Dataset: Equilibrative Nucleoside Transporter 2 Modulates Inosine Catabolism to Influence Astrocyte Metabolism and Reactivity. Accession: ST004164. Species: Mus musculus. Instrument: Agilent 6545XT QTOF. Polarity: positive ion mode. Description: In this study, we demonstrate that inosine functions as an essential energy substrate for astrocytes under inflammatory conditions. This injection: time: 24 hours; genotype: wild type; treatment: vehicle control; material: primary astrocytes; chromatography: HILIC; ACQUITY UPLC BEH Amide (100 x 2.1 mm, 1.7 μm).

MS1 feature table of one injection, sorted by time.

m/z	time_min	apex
247.074	2.45	5.5e2
134.081	2.45	4.0e2
153.138	2.45	3.9e2
109.076	2.46	6.2e2
269.055	2.46	3.7e2
160.900	2.46	3.5e2
193.119	2.47	7.4e2
229.063	2.47	3.7e2
209.053	2.48	5.1e2
447.343	2.48	3.4e2
133.105	2.49	7.0e2
153.091	2.49	6.4e2
156.112	2.49	3.6e2
141.010	2.50	1.2e3
101.060	2.50	9.2e2
108.044	2.50	5.4e2
425.361	2.50	5.2e2
85.065	2.50	4.9e2
229.130	2.50	4.8e2
226.107	2.50	3.7e2
91.054	2.51	1.2e3
131.007	2.51	8.6e2
497.021	2.51	7.9e2
391.283	2.51	6.8e2
127.012	2.51	6.6e2
171.021	2.51	6.3e2
118.041	2.51	6.0e2
121.064	2.51	4.8e2
243.132	2.51	4.4e2
118.065	2.51	4.3e2
228.005	2.51	4.1e2
148.039	2.51	3.8e2
117.057	2.51	3.8e2
125.095	2.51	3.7e2
171.100	2.51	3.5e2
156.028	2.51	3.3e2
119.049	2.51	3.3e2
263.088	2.51	2.8e2
253.117	2.51	2.7e2
77.038	2.52	1.3e3
115.076	2.52	1.2e3
198.123	2.52	8.4e2
198.196	2.52	6.0e2
234.090	2.52	5.7e2
275.979	2.52	5.7e2
82.065	2.52	5.6e2
116.050	2.52	4.1e2
93.034	2.53	7.9e2
125.071	2.53	7.5e2
101.017	2.53	6.1e2
141.091	2.53	5.6e2
155.107	2.53	4.7e2
120.057	2.53	4.1e2
499.019	2.53	4.1e2
375.097	2.53	3.7e2
120.044	2.53	3.6e2
337.141	2.54	8.5e2
156.077	2.54	8.3e2
180.077	2.54	8.3e2
57.034	2.54	3.9e2
113.115	2.54	3.8e2
227.127	2.54	3.0e2
126.066	2.54	2.7e2
113.060	2.54	9.6e2
81.070	2.54	9.4e2
96.056	2.54	8.9e2
88.039	2.54	5.2e2
114.092	2.54	5.1e2
134.118	2.54	5.1e2
87.026	2.54	4.9e2
148.097	2.54	3.7e2
172.096	2.54	2.8e2
300.100	2.55	1.2e3
87.044	2.55	4.7e2
76.022	2.55	4.1e2
80.050	2.55	4.1e2
117.066	2.55	3.8e2
84.974	2.56	1.2e3
169.061	2.56	1.1e3
136.063	2.56	1.1e3
290.062	2.56	9.5e2
327.007	2.56	8.7e2
159.989	2.56	8.3e2
318.057	2.56	7.9e2
259.020	2.56	7.8e2
205.045	2.56	7.6e2
451.167	2.56	6.4e2
174.003	2.56	5.6e2
146.026	2.56	4.9e2
103.039	2.56	4.4e2
233.040	2.56	4.4e2
172.005	2.56	3.7e2
154.086	2.56	3.7e2
380.031	2.56	3.6e2
228.090	2.56	3.5e2
151.112	2.56	2.8e2
217.028	2.57	1.3e3
175.053	2.57	1.2e3
281.988	2.57	6.1e2
179.106	2.57	4.2e2
